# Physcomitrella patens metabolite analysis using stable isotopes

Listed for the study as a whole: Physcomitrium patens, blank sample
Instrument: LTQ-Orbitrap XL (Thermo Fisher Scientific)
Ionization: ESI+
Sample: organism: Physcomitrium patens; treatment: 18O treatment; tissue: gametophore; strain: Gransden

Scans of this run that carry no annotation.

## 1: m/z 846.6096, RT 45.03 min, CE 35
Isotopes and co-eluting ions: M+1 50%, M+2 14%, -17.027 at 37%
Mass: 363.3867,454.3810,539.6431,547.0386,564.7249,575.9402,591.3252,603.6384,623.2090,624.7649,659.4635,667.5540,675.4525,705.6909,730.8687,754.1331,776.5582,779.0802,782.5882,787.7869,811.3586,828.2269
abundance: 28,10,15,25,12,18,14,14,9,9,15,100,14,26,10,13,9,29,16,9,42,97

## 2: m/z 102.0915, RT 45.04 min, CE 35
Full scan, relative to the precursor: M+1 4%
Mass: 60.0943,60.9941,74.1843,81.6205,85.0943,90.3345,102.0938
abundance: 100,2,11,89,2,25,2

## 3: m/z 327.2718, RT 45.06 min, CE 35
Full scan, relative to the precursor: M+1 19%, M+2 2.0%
Mass: 111.1161,129.0335,143.1370,155.0959,169.1494,199.1762,213.0714,215.1864,227.2003,228.2036,229.1914,233.1593,249.3102,281.1560,282.1948,291.1983,296.1158,297.2044,307.3168,309.2837,310.2382,327.2764
abundance: 2,5,4,2,2,3,7,3,6,2,2,3,9,4,2,4,8,4,3,100,22,2

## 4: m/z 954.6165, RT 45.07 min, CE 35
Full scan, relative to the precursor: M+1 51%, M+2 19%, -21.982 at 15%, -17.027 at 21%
Mass: 283.3034,301.1806,470.2894,521.2258,549.5356,595.5924,609.7156,613.6255,659.3630,660.3539,666.6999,698.4780,721.1850,737.4752,770.2775,777.0041,818.8823,831.1730,838.6707,873.2532,917.3477,935.7956
abundance: 10,8,8,8,14,17,10,100,69,38,8,18,10,19,14,8,10,8,8,19,8,52

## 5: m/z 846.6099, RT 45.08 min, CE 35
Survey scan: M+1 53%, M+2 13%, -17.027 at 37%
Mass: 361.2827,363.1805,369.0617,429.4053,516.5337,543.5617,555.4726,562.3366,591.2303,617.6683,621.5966,628.7527,630.4020,634.2222,659.6215,667.5567,698.3729,735.8343,766.5195,814.3210,826.3430,828.1000
abundance: 16,60,20,12,12,13,11,9,26,11,14,12,9,13,18,100,16,12,9,18,16,49

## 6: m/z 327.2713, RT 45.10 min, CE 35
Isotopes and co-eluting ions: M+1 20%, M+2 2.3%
Mass: 97.1256,129.1222,141.1178,143.1706,155.0467,157.1682,168.9339,185.0292,199.1881,213.1426,215.1796,227.0973,233.0161,249.1458,281.2127,282.2874,291.3174,296.0847,297.2009,307.1403,309.1272,310.1736
abundance: 2,4,2,5,3,2,2,2,2,6,2,6,3,11,3,2,3,16,2,2,100,18

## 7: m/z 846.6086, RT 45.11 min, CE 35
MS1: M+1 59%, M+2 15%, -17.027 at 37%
Mass: 335.2817,363.1676,365.2068,429.1165,496.0400,541.2878,552.1704,557.8440,572.5291,575.3187,591.2337,639.6596,649.8499,659.3692,667.5474,685.4938,728.8260,736.5579,786.2790,797.7747,811.3275,828.2867
abundance: 26,18,24,15,15,19,19,20,21,16,96,14,24,42,100,19,23,18,16,16,34,47

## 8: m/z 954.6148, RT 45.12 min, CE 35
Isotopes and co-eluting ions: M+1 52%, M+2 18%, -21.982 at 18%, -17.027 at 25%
Mass: 389.3361,405.2238,409.4850,521.2607,531.6832,559.7465,605.4134,613.3314,620.6042,621.5364,631.1819,659.2590,660.2001,757.3458,771.4260,773.4728,792.6031,868.7844,897.4406,934.1221,935.9165,937.7717
abundance: 10,12,25,9,17,11,9,57,11,15,12,28,14,15,13,9,13,9,8,10,100,13

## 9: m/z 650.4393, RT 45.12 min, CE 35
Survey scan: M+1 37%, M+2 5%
Mass: 184.1027,215.2644,268.7517,324.3359,340.6660,394.2642,408.9649,459.2396,478.2384,488.0928,557.4160,558.5056,566.3984,575.4488,576.4153,581.3565,593.5790,594.6237,605.4444,614.4819,631.0443,632.5328
abundance: 100,2,3,4,2,3,2,4,4,2,2,4,4,11,6,2,5,7,3,3,5,20

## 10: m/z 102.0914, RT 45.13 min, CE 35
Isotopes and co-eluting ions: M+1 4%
Mass: 60.1247,61.1264,74.1969,81.5757,84.9030,90.3410
abundance: 100,1,9,62,2,15

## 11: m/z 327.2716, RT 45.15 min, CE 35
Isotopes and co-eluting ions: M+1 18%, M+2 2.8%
Mass: 109.1184,129.1414,143.0344,155.0207,157.0726,171.1537,183.0474,197.1846,199.0696,213.1649,215.0757,227.1567,233.1373,249.2445,267.2429,281.1880,291.2274,296.0653,297.2679,307.1859,309.1948,310.2773
abundance: 2,4,3,3,2,2,2,2,3,7,2,5,2,8,2,3,5,15,3,2,100,18

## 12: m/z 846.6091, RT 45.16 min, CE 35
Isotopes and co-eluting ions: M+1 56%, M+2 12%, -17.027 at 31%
Mass: 289.7044,358.4156,363.2665,425.3906,427.1015,433.3643,477.4235,504.5203,544.4200,575.6932,591.3848,639.8534,649.4927,659.4003,667.5114,683.5243,685.9622,705.5065,742.1116,811.3744,827.9194,828.5206
abundance: 18,9,12,13,13,9,18,12,11,10,100,12,18,76,94,9,15,18,9,29,17,51

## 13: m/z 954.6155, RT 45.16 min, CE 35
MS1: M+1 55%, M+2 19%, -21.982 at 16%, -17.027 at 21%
Mass: 509.4355,511.3370,527.5369,581.4253,595.6747,613.3340,659.4586,697.2537,698.4039,735.5416,737.0005,750.4298,762.2269,792.3031,792.9641,868.5206,886.2784,910.7607,918.6176,935.9755,936.8123,937.5107
abundance: 13,27,17,32,38,62,16,33,16,30,14,18,36,14,22,30,17,14,22,100,22,54

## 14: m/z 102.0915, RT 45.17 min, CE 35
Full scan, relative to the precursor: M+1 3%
Mass: 74.0664,85.0507
abundance: 100,16

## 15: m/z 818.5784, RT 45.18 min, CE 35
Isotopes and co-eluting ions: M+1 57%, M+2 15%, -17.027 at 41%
Mass: 335.3608,391.2621,507.3610,513.1788,539.0660,546.1394,555.3415,579.5521,592.5658,638.7125,639.5300,645.6593,647.3807,656.3716,657.7249,658.4593,677.3917,704.5607,768.2612,772.5134,799.0307,800.0760
abundance: 45,20,56,20,24,18,18,16,19,36,100,28,21,20,15,17,91,35,20,20,22,75

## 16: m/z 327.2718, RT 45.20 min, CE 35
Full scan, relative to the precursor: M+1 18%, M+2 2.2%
Mass: 111.1180,131.1372,141.0307,143.1809,155.0976,157.1893,169.1176,171.1062,185.0897,199.1287,213.0279,215.1461,227.0150,249.0928,267.1942,281.1635,291.2587,296.1616,297.2870,307.2312,309.1366,310.1825
abundance: 3,2,2,5,4,3,2,2,2,2,7,2,7,9,2,4,6,39,2,2,100,16

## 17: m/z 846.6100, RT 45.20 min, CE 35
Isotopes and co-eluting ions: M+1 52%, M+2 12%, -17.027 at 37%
Mass: 280.8703,286.0906,363.3273,364.8736,429.4673,543.3863,555.4548,577.5864,591.4941,593.2635,603.0668,649.5956,659.3616,667.5616,669.7170,684.1566,738.5629,792.6568,802.7132,826.7054,827.6415,828.5845
abundance: 12,8,19,21,28,11,9,8,100,9,7,12,28,51,40,7,8,9,15,9,10,62

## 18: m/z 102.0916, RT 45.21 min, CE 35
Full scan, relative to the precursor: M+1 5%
Mass: 60.1096,61.2411,74.1947,81.6770,84.5729,90.3513
abundance: 100,2,12,64,2,15

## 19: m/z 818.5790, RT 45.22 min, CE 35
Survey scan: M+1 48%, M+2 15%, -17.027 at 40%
Mass: 335.2025,397.4406,417.4564,421.4935,449.2577,450.9838,491.1611,562.2737,592.6264,624.3643,639.3908,646.6629,666.1199,671.5880,689.3621,693.4391,703.3850,731.3653,755.2910,765.5390,780.1511,800.5254
abundance: 100,17,22,21,29,39,24,74,20,21,76,19,17,27,35,18,26,22,27,36,36,36

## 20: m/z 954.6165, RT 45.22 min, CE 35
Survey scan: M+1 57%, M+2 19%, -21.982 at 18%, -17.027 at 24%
Mass: 333.3495,405.4600,437.3540,476.3757,581.2239,613.4040,620.8108,659.5072,681.1469,697.4865,699.2843,756.8389,760.5591,766.4849,862.4667,878.8249,916.5674,922.7260,934.9178,935.6782,936.4255,937.0373
abundance: 26,21,13,14,14,100,14,33,13,29,22,12,12,14,20,12,16,50,29,32,43,23

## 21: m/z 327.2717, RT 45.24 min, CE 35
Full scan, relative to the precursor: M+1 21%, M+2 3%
Mass: 109.0821,129.1410,143.1766,155.1458,157.1608,169.1306,170.8652,185.0286,213.1588,227.0736,228.2662,230.7337,233.2027,249.2378,253.1712,281.2506,291.1940,296.1702,297.0062,307.3241,309.1360,310.3248
abundance: 2,4,3,3,2,2,2,2,7,6,2,2,2,7,2,3,4,52,2,2,100,18

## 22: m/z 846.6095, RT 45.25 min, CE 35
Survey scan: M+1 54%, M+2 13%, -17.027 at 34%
Mass: 363.3625,429.1389,433.2396,543.3872,561.5800,575.5015,591.1393,595.3123,619.4515,639.7542,659.5720,665.5319,667.2783,667.9490,757.5692,769.6343,786.2911,797.2584,802.8467,808.8129,811.3318,828.4215
abundance: 24,11,12,12,17,11,62,11,16,12,34,18,100,38,17,14,16,14,31,14,28,85

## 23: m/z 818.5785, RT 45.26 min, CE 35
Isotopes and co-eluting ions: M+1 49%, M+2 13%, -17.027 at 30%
Mass: 287.3244,334.8826,356.0657,479.1719,589.0836,595.8120,619.4100,621.2942,638.2488,639.4780,658.1676,659.5190,669.5084,675.4492,677.3869,720.1501,734.0977,736.8834,781.3707,782.4617,798.4380,800.5685
abundance: 12,52,19,15,13,12,14,43,13,42,16,36,13,12,11,18,14,16,14,14,28,100

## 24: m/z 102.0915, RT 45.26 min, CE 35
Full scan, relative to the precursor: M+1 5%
Mass: 60.1229,74.1203,81.6360,84.1855,89.5147,90.4846,98.9822
abundance: 100,12,73,2,2,19,1

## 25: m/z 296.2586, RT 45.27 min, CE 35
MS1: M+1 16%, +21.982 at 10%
Mass: 121.1075,141.0502,156.1505,159.1671,163.0838,181.0393,183.1997,198.1473,233.1340,243.2844,251.2428,261.1972,279.2025
abundance: 9,7,6,1,1,2,6,5,2,6,1,19,100

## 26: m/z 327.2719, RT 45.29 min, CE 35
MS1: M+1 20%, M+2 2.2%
Mass: 95.1252,123.1246,129.0424,141.0244,143.1580,153.1845,155.0498,157.1277,183.2102,199.1945,213.0946,215.0475,227.1573,241.0403,249.3159,279.3037,281.1839,291.2542,296.1990,307.2953,309.1807,310.2834
abundance: 2,2,5,2,4,2,3,2,2,2,6,2,7,2,7,2,3,3,42,2,100,18

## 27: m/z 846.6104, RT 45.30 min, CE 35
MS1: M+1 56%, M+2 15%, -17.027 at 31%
Mass: 287.1674,361.2670,363.3137,429.4080,547.2687,591.1298,605.3603,623.5335,643.5685,659.2627,667.2036,667.8222,691.4038,698.4421,705.8635,711.3653,809.3433,811.2472,818.9394,826.3391,828.0014,828.6773
abundance: 31,22,32,26,37,100,23,22,22,18,43,56,47,19,21,48,18,48,19,20,18,90

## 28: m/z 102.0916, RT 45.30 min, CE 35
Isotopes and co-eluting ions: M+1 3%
Mass: 55.9946,85.1003,89.9226
abundance: 2,20,100

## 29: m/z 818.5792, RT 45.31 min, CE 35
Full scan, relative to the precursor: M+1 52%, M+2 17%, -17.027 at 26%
Mass: 335.0339,508.3541,538.4293,541.3115,559.7105,563.3773,566.9954,603.4619,616.5646,627.3571,639.6304,690.3470,702.6136,712.5275,720.0706,731.5648,734.1780,766.0567,776.5963,781.0814,787.2460,800.4733
abundance: 20,10,10,10,17,38,18,10,12,10,69,11,12,16,23,32,13,23,9,12,17,100

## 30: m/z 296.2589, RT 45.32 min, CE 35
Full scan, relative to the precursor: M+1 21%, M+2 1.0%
Mass: 119.0979,141.1067,156.1143,183.1748,195.2194,198.1682,233.2337,243.2699,260.7157,279.2451
abundance: 2,8,4,6,5,3,2,7,5,100

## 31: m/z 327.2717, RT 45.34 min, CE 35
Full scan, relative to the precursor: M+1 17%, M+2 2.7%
Mass: 109.0720,129.0610,143.0101,157.1093,169.1296,183.1787,199.0939,213.2324,214.1107,215.2039,227.0376,247.2626,249.1210,281.1530,285.1998,291.1746,296.1953,297.0986,299.3154,307.2725,309.1428,310.2155
abundance: 2,5,5,2,3,2,4,6,2,2,6,2,12,3,2,5,47,2,1,2,100,17

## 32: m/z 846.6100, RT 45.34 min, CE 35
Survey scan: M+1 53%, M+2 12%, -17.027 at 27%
Mass: 363.2759,378.3319,426.4328,429.4088,480.0578,494.4317,555.5949,589.4196,591.4687,603.1590,649.4395,664.5859,667.5810,671.9966,705.6740,707.7804,714.1004,727.3631,762.4855,763.4308,764.8634,828.4263
abundance: 52,35,17,26,23,20,22,20,34,28,24,25,100,19,21,24,28,17,28,22,31,62

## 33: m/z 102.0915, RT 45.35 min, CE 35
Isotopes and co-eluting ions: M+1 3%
Mass: 60.1290,61.3264,74.2466,81.5866,90.4447
abundance: 100,2,11,63,18

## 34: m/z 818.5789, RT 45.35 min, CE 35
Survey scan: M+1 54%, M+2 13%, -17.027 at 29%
Mass: 286.8409,335.1971,353.0690,405.3241,459.6989,492.3797,528.9034,561.7841,565.3056,582.0585,585.3736,621.3842,639.5938,644.2927,677.4616,705.1586,715.4474,716.3173,751.5215,783.4385,798.6739,800.5000
abundance: 34,100,40,24,37,68,33,31,25,26,31,25,86,25,65,25,28,46,38,46,83,56

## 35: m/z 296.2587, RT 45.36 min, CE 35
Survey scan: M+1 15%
Mass: 121.1639,139.0273,141.0586,156.1671,183.1427,195.1863,198.1625,233.2813,243.1988,251.0663,261.0947,279.1972
abundance: 9,2,6,3,7,4,2,2,7,1,17,100

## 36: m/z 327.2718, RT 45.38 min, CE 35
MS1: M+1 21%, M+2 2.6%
Mass: 109.1151,125.1686,129.1221,137.1684,141.1266,143.0841,154.9730,183.0119,197.1095,199.1688,213.1597,215.1105,227.1215,228.1818,247.2010,281.0998,291.1863,296.2241,297.0784,307.2893,309.2255,310.1835
abundance: 3,2,6,2,3,6,4,3,3,3,6,2,6,3,2,5,6,63,2,2,100,27

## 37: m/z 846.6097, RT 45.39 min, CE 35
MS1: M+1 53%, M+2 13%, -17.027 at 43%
Mass: 327.3550,363.3872,397.2407,407.3448,547.4192,558.9637,591.2379,605.2082,635.4904,642.4965,643.3777,665.9068,667.4598,671.8240,680.0098,724.7042,760.6667,777.8332,787.3013,788.0335,825.4436,828.0536
abundance: 19,67,22,33,16,24,30,17,22,18,31,27,66,24,34,38,28,29,17,31,19,100

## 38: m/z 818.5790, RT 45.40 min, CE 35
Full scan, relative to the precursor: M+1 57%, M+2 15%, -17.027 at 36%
Mass: 289.0397,335.1715,425.2767,526.7022,539.3898,563.0823,608.8720,639.3716,656.2561,671.3336,673.5956,677.1270,677.8752,720.4251,727.4887,733.4721,741.6592,756.9108,769.4328,774.0104,799.7567,800.5074
abundance: 19,43,18,16,12,52,18,100,32,14,16,28,13,17,15,13,19,13,34,24,61,49

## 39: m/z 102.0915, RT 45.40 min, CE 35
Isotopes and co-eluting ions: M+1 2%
Mass: 60.1251,61.2176,74.1687,81.6613,84.1612,85.0815,90.4337
abundance: 100,2,12,84,1,3,17

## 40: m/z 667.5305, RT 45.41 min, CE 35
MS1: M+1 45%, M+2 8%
Mass: 285.2260,363.4399,365.3956,387.2948,405.4889,407.2226,411.3215,463.4537,471.3793,501.3097,509.5891,515.4026,527.4041,529.5615,555.3682,557.5291,569.4831,575.4717,583.5062,593.4103,631.4500,649.3838
abundance: 5,10,8,6,4,4,6,4,4,4,4,5,6,4,6,14,7,49,6,16,9,100

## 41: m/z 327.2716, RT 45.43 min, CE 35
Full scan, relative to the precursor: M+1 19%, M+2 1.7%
Mass: 109.0930,111.1025,117.1576,143.1502,155.2047,157.0757,169.1120,171.1087,183.2050,185.0414,199.1998,209.1612,213.1047,215.0924,227.0805,249.1248,281.1848,291.2463,296.1851,297.1221,309.1573,310.2323
abundance: 2,3,1,4,3,1,2,2,2,1,3,1,7,1,7,10,3,4,68,1,100,20

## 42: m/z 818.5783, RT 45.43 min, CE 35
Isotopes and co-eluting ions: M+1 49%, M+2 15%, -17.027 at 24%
Mass: 268.7962,311.2975,335.1451,531.1101,547.3478,560.3663,563.6922,569.3765,583.2230,639.4390,671.3660,688.5136,702.4655,725.9684,749.0389,755.6739,771.0818,772.5804,782.5948,790.9572,798.0865,800.2707
abundance: 8,12,14,8,9,7,8,12,7,100,10,8,12,21,16,10,9,12,16,11,21,46

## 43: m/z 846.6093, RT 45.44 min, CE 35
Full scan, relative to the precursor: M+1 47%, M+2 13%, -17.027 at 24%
Mass: 255.2156,361.2100,363.3627,379.3803,440.4203,534.4572,542.0731,585.4615,640.5959,649.6535,667.5054,722.8658,753.7204,765.2214,787.3647,793.5101,801.7422,802.5606,811.2662,826.4813,828.2639,836.7444
abundance: 8,16,55,11,9,8,23,14,10,29,100,10,12,12,18,8,16,17,21,19,62,12

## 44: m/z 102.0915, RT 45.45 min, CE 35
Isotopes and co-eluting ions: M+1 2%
Mass: 60.1521,61.2121,74.1769,81.6237,83.9308,90.3294
abundance: 100,2,14,73,2,22

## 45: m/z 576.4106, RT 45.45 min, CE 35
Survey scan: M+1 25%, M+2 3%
Mass: 235.2516,255.2086,265.0666,277.3113,279.1271,309.0860,319.3033,320.6596,321.2875,365.0079,447.0853,471.0757,515.1115,544.7869,557.5962,558.6784,559.3106
abundance: 2,1,1,5,1,2,1,2,1,2,6,2,1,1,1,16,100

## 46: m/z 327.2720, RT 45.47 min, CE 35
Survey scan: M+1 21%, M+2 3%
Mass: 97.1360,111.1255,129.1126,130.9394,137.1779,141.0246,157.1792,169.1380,199.0829,213.2619,227.0775,228.0629,249.1311,250.1814,267.0578,281.1878,282.3341,291.1968,296.2240,307.2596,309.1423,310.2652
abundance: 2,3,5,2,2,3,4,2,3,7,7,2,11,2,2,4,2,4,75,4,100,18

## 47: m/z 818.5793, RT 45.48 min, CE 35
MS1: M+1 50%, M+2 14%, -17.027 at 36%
Mass: 285.2457,335.2882,361.3871,473.5473,484.6618,496.4133,509.6766,564.5420,578.3859,621.4355,639.4034,656.3004,659.3031,677.2604,687.6450,733.9737,746.4482,765.6337,774.3068,782.1234,789.1135,800.3860
abundance: 12,10,13,12,12,11,14,13,11,32,100,20,15,28,16,18,15,15,20,12,15,11

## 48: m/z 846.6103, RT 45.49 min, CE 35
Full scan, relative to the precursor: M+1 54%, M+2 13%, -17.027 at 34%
Mass: 283.1595,341.3830,363.0314,377.1902,451.4670,473.2701,478.3693,559.3906,588.4927,621.2899,625.4683,667.4719,670.1618,678.7153,802.5846,812.2660,819.5552,822.9269,826.4419,827.9654,828.7144,829.3770
abundance: 20,12,32,13,18,10,12,11,12,13,12,100,11,16,14,22,17,14,20,49,70,32

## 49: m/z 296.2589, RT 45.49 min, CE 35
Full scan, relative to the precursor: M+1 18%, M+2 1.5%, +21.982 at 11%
Mass: 152.1207,233.2211,243.2299,261.3234,279.0895
abundance: 1,1,5,10,100

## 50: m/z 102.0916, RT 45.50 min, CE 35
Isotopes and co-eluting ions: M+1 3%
Mass: 60.1911,61.2333,74.1081,81.5703,85.1527,90.3182
abundance: 100,2,11,80,2,14

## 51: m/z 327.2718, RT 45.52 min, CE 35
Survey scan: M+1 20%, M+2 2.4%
Mass: 97.1265,129.1362,141.1436,143.0190,155.1821,157.1546,169.0782,199.1369,213.0763,215.0887,227.1260,249.2058,250.2639,267.0644,278.2780,281.2311,291.1237,296.1569,297.1892,299.1930,309.1600,310.2188
abundance: 2,4,2,4,2,2,2,3,9,2,5,8,2,2,3,3,3,92,2,2,100,14

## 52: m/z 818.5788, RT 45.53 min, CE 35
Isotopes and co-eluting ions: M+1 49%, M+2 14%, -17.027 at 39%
Mass: 333.1796,335.2507,405.2519,492.1661,511.0981,531.3809,545.1483,547.4959,561.3271,562.1537,621.5326,632.5263,639.3602,645.3412,659.5833,677.5273,681.9167,747.4401,772.7150,781.6341,783.2548,800.4238
abundance: 13,52,15,22,15,20,14,20,15,17,19,17,100,18,20,21,20,12,24,14,53,37

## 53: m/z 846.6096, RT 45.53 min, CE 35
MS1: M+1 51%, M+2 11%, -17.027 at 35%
Mass: 363.3510,376.6791,399.4796,461.3572,485.4150,487.5451,523.3577,552.4728,649.2825,662.4174,667.4519,686.4816,696.4838,720.8560,746.5067,748.4899,793.6879,800.1685,810.9285,826.2941,827.9103,828.5671
abundance: 60,19,12,15,17,24,13,13,16,15,100,32,13,12,14,15,28,24,25,38,52,40

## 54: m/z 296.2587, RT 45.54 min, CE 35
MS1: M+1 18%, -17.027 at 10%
Mass: 135.0199,170.1862,210.2655,243.3047,261.1502,278.3293,279.2280
abundance: 1,11,1,6,12,21,100

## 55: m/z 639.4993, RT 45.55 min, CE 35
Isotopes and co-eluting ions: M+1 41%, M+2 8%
Mass: 269.1157,285.3417,297.2244,335.2867,337.2996,365.4049,369.2583,381.4375,433.3126,447.3155,473.2853,475.4459,499.3988,529.4659,547.4589,555.5655,565.4778,593.4606,603.5458,611.4482,620.8928,621.5246
abundance: 4,5,4,11,7,5,5,4,8,4,4,4,4,16,48,6,14,4,10,8,7,100

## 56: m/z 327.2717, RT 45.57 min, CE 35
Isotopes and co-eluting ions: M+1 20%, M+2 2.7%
Mass: 109.0770,111.0688,129.1243,131.0939,141.1858,143.1105,155.1524,157.1337,169.1581,170.1181,197.1275,199.1515,213.0854,227.1686,281.2976,291.2216,292.1863,296.2236,299.2061,307.2535,309.1622,310.2388
abundance: 2,2,5,2,2,3,2,2,2,2,2,2,7,5,3,4,2,70,2,2,100,16

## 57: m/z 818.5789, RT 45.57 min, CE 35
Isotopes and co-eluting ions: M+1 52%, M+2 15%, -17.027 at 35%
Mass: 286.8508,335.1336,337.2722,419.0981,445.2095,461.1523,525.5371,527.7368,529.6258,538.1542,549.4630,560.3776,563.3170,621.5790,639.5526,677.4688,706.4047,756.8028,766.1634,785.8660,799.4514,800.6410
abundance: 15,51,13,14,16,23,11,14,18,14,13,12,13,40,100,11,12,14,14,14,20,50

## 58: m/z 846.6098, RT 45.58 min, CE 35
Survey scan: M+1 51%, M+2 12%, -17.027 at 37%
Mass: 287.2846,363.3935,385.0176,398.2480,452.8976,524.8759,617.7329,639.6700,646.7065,649.5400,667.4376,673.6437,686.7857,715.8080,717.6074,732.5307,769.0954,793.4767,796.9730,826.3204,828.1149,828.7592
abundance: 12,37,15,12,17,12,22,13,17,32,44,14,23,28,13,20,12,13,19,32,100,38

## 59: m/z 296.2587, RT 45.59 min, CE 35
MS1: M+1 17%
Mass: 123.1521,137.1712,153.1939,165.2103,170.1737,187.2273,210.1885,243.2695,251.2343,261.1324,279.2760
abundance: 1,1,2,2,16,1,1,7,1,15,100

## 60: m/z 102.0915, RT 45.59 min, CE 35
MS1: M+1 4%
Mass: 60.1184,74.1525,81.6344,84.0355,85.1126,90.4425
abundance: 100,10,71,2,3,18

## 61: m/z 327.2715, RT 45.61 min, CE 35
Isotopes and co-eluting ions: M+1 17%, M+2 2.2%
Mass: 111.0881,129.1232,141.0840,143.1150,155.1005,157.1287,169.0979,171.1445,183.1080,197.0593,199.2162,213.1516,215.1659,227.0070,241.1018,249.1781,281.0572,291.2223,296.1567,297.2588,309.1880,310.2256
abundance: 2,5,2,4,3,2,2,2,2,2,2,7,2,6,2,8,5,6,43,2,100,18

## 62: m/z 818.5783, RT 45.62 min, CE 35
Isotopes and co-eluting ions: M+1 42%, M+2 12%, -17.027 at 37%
Mass: 325.3525,335.1721,477.8406,489.3026,495.4089,503.1221,517.5333,522.3540,527.3911,579.4088,621.5118,625.1181,629.4963,639.5564,659.5862,690.1194,698.1342,744.7573,746.7386,751.6563,775.2932,800.6927
abundance: 19,70,17,48,19,22,27,17,19,21,28,24,33,100,15,25,30,16,23,27,20,34

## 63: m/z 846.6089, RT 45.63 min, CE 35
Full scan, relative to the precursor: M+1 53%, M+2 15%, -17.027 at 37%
Mass: 269.0181,359.3881,502.5853,504.9502,512.4482,526.3584,536.8768,538.2081,575.5701,601.0980,602.2742,646.1341,667.4667,705.5591,746.6408,761.5434,787.5754,810.5544,811.4026,826.7983,827.7946,828.5190
abundance: 14,23,19,14,15,13,16,18,17,20,20,12,100,15,28,24,30,75,26,48,38,68
